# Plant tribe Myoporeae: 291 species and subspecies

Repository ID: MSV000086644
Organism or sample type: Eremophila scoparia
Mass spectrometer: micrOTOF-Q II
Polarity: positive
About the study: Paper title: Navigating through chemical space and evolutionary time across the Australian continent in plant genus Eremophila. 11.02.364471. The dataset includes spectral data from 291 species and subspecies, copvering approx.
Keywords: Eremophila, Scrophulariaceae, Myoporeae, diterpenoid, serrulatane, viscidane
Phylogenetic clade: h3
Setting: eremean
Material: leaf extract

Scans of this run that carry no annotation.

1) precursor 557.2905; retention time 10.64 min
- 161.098; 0.17
- 173.094; 0.23
- 174.105; 0.05
- 175.111; 0.14
- 187.114; 0.06
- 215.143; 1.00
- 216.148; 0.18
- 233.154; 0.38
- 234.157; 0.06
- 251.165; 0.14

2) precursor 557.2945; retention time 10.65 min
- 69.071; 0.06
- 161.097; 0.14
- 173.097; 0.27
- 175.111; 0.15
- 177.090; 0.08
- 187.113; 0.07
- 215.144; 1.00
- 216.147; 0.26
- 233.153; 0.48
- 251.160; 0.15

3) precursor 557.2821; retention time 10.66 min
- 161.097; 0.15
- 173.096; 0.31
- 175.112; 0.11
- 177.088; 0.10
- 187.116; 0.09
- 215.141; 1.00
- 216.149; 0.11
- 233.156; 0.30
- 234.154; 0.08
- 251.170; 0.12

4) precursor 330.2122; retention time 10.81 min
- 93.070; 0.21
- 105.073; 0.21
- 109.102; 0.32
- 119.084; 0.19
- 121.100; 0.18
- 131.088; 0.41
- 145.100; 0.55
- 159.115; 0.19
- 201.163; 1.00
- 202.169; 0.19

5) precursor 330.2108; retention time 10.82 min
- 105.068; 0.25
- 109.100; 0.18
- 119.087; 0.15
- 121.100; 0.19
- 131.086; 0.26
- 133.101; 0.13
- 145.100; 0.41
- 159.117; 0.25
- 201.165; 1.00
- 202.169; 0.13

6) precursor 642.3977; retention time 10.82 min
- 99.045; 0.12
- 189.163; 0.11
- 201.163; 0.32
- 217.156; 0.17
- 219.177; 0.12
- 235.167; 0.11
- 261.184; 1.00
- 262.188; 0.17
- 279.195; 0.35
- 330.228; 0.44

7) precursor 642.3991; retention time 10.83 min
- 99.044; 0.14
- 189.165; 0.09
- 201.163; 0.33
- 217.159; 0.23
- 219.176; 0.11
- 235.170; 0.13
- 261.185; 1.00
- 262.186; 0.18
- 279.197; 0.28
- 330.230; 0.40

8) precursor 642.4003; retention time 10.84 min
- 99.043; 0.42
- 189.165; 0.14
- 201.166; 0.52
- 217.159; 0.16
- 219.174; 0.16
- 261.185; 1.00
- 262.191; 0.22
- 279.198; 0.39
- 313.198; 0.15
- 330.226; 0.60

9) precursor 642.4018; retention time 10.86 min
- 99.044; 0.55
- 201.170; 0.19
- 217.159; 0.16
- 261.184; 1.00
- 262.187; 0.28
- 277.181; 0.12
- 279.200; 0.39
- 313.208; 0.10
- 330.225; 0.31
- 331.224; 0.10

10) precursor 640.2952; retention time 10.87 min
- 99.044; 1.00
- 100.048; 0.07
- 201.165; 0.18
- 217.156; 0.09
- 219.178; 0.08
- 235.171; 0.06
- 261.187; 0.34
- 279.197; 0.12
- 313.192; 0.06
- 330.232; 0.13

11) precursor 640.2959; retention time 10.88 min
- 99.044; 1.00
- 100.045; 0.08
- 171.067; 0.08
- 201.165; 0.11
- 217.158; 0.04
- 235.164; 0.05
- 261.188; 0.15
- 279.197; 0.12
- 330.227; 0.08
- 419.185; 0.04

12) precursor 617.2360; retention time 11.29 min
- 133.101; 0.14
- 137.096; 0.15
- 149.094; 0.30
- 167.108; 0.09
- 191.142; 1.00
- 192.144; 0.09
- 201.175; 0.07
- 209.152; 0.18
- 229.122; 0.08
- 311.153; 0.39

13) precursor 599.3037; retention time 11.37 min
- 135.078; 0.10
- 149.095; 0.11
- 173.095; 0.28
- 175.111; 0.32
- 215.145; 1.00
- 216.152; 0.16
- 233.151; 0.27
- 247.138; 0.11
- 275.160; 0.12
- 293.175; 0.17

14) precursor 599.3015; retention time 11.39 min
- 135.081; 0.10
- 173.100; 0.23
- 175.113; 0.22
- 186.113; 0.05
- 215.143; 1.00
- 216.149; 0.14
- 233.154; 0.31
- 275.157; 0.12
- 293.175; 0.13
- 581.309; 0.06

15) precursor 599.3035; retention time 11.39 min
- 135.079; 0.11
- 173.095; 0.33
- 175.111; 0.30
- 215.143; 1.00
- 216.149; 0.19
- 233.155; 0.43
- 234.157; 0.08
- 247.140; 0.05
- 275.163; 0.08
- 293.178; 0.17

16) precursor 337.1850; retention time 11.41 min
- 83.049; 0.31
- 95.085; 0.14
- 119.087; 0.68
- 133.101; 0.71
- 135.082; 0.60
- 147.084; 0.27
- 161.098; 0.25
- 175.146; 0.18
- 217.162; 1.00
- 218.159; 0.27

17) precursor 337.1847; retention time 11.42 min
- 83.050; 0.35
- 119.085; 0.55
- 133.102; 0.79
- 135.082; 0.51
- 147.081; 0.34
- 161.098; 0.35
- 175.112; 0.21
- 175.147; 0.26
- 217.160; 1.00
- 218.164; 0.19

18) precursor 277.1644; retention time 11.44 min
- 95.086; 0.34
- 105.069; 0.45
- 107.084; 0.62
- 119.087; 0.57
- 121.102; 0.41
- 133.103; 1.00
- 135.081; 0.86
- 161.099; 0.40
- 175.149; 0.51
- 199.152; 0.27

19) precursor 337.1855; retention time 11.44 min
- 83.049; 0.33
- 95.087; 0.16
- 119.086; 0.77
- 133.101; 0.85
- 135.081; 0.47
- 147.081; 0.28
- 161.096; 0.44
- 175.149; 0.26
- 217.159; 1.00
- 218.161; 0.20

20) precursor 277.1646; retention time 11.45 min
- 95.085; 0.44
- 105.070; 0.43
- 107.087; 0.54
- 119.087; 0.65
- 121.101; 0.50
- 133.101; 1.00
- 135.081; 0.76
- 159.116; 0.42
- 161.099; 0.47
- 175.147; 0.43

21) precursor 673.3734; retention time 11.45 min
- 133.105; 0.08
- 135.081; 0.05
- 217.159; 1.00
- 218.162; 0.16
- 277.180; 0.61
- 278.184; 0.16
- 337.201; 0.22
- 338.206; 0.07

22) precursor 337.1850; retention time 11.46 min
- 83.049; 0.30
- 95.086; 0.14
- 119.086; 0.62
- 133.101; 0.73
- 135.081; 0.50
- 147.080; 0.27
- 161.096; 0.40
- 175.148; 0.24
- 217.159; 1.00
- 218.163; 0.17

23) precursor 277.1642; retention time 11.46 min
- 95.086; 0.64
- 105.072; 0.46
- 109.103; 0.32
- 119.085; 0.73
- 123.080; 0.36
- 133.101; 1.00
- 135.081; 0.76
- 147.082; 0.52
- 147.118; 0.33
- 161.095; 0.69

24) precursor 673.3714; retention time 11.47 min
- 133.102; 0.09
- 135.081; 0.04
- 161.097; 0.04
- 217.158; 1.00
- 218.162; 0.17
- 277.180; 0.59
- 278.184; 0.10
- 337.201; 0.24
- 338.203; 0.07

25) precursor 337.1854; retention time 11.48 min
- 83.049; 0.32
- 119.086; 0.63
- 133.101; 0.81
- 135.080; 0.45
- 147.081; 0.28
- 161.096; 0.42
- 175.113; 0.13
- 175.148; 0.24
- 217.159; 1.00
- 218.163; 0.15

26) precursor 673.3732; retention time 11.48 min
- 133.101; 0.08
- 135.080; 0.05
- 161.096; 0.03
- 217.160; 1.00
- 218.162; 0.14
- 277.180; 0.55
- 278.182; 0.11
- 337.201; 0.27
- 338.204; 0.05

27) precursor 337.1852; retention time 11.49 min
- 83.049; 0.32
- 95.086; 0.15
- 119.086; 0.64
- 133.102; 0.77
- 135.080; 0.55
- 147.081; 0.28
- 161.096; 0.42
- 175.148; 0.25
- 217.159; 1.00
- 218.162; 0.15

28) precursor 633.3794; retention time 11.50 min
- 201.163; 1.00
- 202.168; 0.14
- 217.158; 0.74
- 218.160; 0.14
- 219.174; 0.15
- 261.184; 0.33
- 277.182; 0.47
- 279.196; 0.67
- 280.196; 0.12
- 337.200; 0.31

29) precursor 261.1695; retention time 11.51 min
- 81.072; 0.13
- 95.085; 0.20
- 105.069; 0.31
- 117.072; 0.19
- 119.085; 0.14
- 131.086; 0.12
- 145.101; 1.00
- 146.104; 0.23
- 159.117; 0.36
- 201.166; 0.17

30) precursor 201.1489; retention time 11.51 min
- 91.054; 0.48
- 93.070; 0.28
- 95.085; 0.31
- 105.071; 0.79
- 117.070; 0.59
- 119.085; 0.36
- 131.086; 0.67
- 133.099; 0.27
- 145.101; 1.00
- 159.118; 0.54
